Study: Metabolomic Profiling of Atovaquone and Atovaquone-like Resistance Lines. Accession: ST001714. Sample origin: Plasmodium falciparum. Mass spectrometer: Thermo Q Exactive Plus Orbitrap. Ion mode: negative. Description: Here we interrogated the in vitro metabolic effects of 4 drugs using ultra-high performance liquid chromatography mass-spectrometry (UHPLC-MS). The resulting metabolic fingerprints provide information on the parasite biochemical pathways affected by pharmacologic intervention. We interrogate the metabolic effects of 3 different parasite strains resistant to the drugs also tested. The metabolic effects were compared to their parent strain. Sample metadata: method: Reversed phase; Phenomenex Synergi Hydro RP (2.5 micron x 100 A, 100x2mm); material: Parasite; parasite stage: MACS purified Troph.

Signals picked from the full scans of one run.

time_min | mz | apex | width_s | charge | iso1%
1.01 | 478.982 | 1.6e5 | 13 | - | -
1.02 | 465.006 | 1.4e5 | 17 | - | -
1.03 | 463.009 | 5.3e5 | 17 | - | -
1.03 | 141.029 | 1.9e5 | 2 | - | -
1.03 | 141.046 | 1.0e5 | 7 | - | -
1.04 | 560.986 | 9.7e4 | 14 | - | -
1.05 | 203.023 | 1.0e5 | 5 | - | -
1.09 | 141.033 | 3.7e5 | 2 | 1 | 7
1.09 | 140.999 | 3.6e5 | 3 | - | -
1.10 | 780.002 | 1.5e5 | 10 | 2 | 63
1.10 | 349.028 | 1.4e5 | 10 | - | -
1.10 | 599.958 | 1.4e5 | 7 | - | -
1.10 | 185.022 | 1.2e5 | 9 | - | -
1.10 | 158.995 | 1.1e5 | 10 | - | -
1.10 | 406.002 | 1.0e5 | 8 | - | -
1.10 | 763.964 | 9.8e4 | 11 | - | -
1.11 | 797.042 | 6.2e5 | 18 | 1 | 27
1.11 | 145.098 | 4.8e5 | 19 | - | -
1.11 | 291.008 | 3.3e5 | 11 | 1 | 13
1.11 | 772.014 | 1.8e5 | 9 | 2 | 65
1.11 | 140.779 | 1.4e5 | 6 | - | -
1.11 | 690.012 | 1.2e5 | 7 | - | -
1.11 | 473.110 | 1.2e5 | 7 | - | -
1.11 | 306.981 | 1.2e5 | 9 | - | -
1.12 | 227.101 | 6.9e5 | 9 | 1 | 7
1.12 | 333.054 | 2.8e5 | 10 | 1 | 11
1.12 | 391.108 | 2.0e5 | 9 | - | -
1.12 | 415.058 | 2.0e5 | 11 | - | -
1.12 | 739.000 | 1.3e5 | 9 | 2 | 54
1.12 | 723.026 | 1.2e5 | 6 | 1 | 42
1.12 | 537.017 | 1.0e5 | 9 | - | -
1.13 | 127.001 | 6.8e5 | 19 | 1 | 6
1.13 | 598.954 | 5.7e5 | 9 | - | -
1.13 | 762.961 | 5.0e5 | 10 | - | -
1.13 | 516.951 | 4.3e5 | 7 | 1 | 15
1.13 | 434.948 | 2.8e5 | 7 | 1 | 12
1.13 | 373.011 | 2.7e5 | 8 | - | -
1.13 | 309.104 | 2.1e5 | 12 | 1 | 22
1.13 | 764.028 | 1.3e5 | 7 | 2 | 59
1.13 | 600.952 | 1.3e5 | 7 | 1 | 24
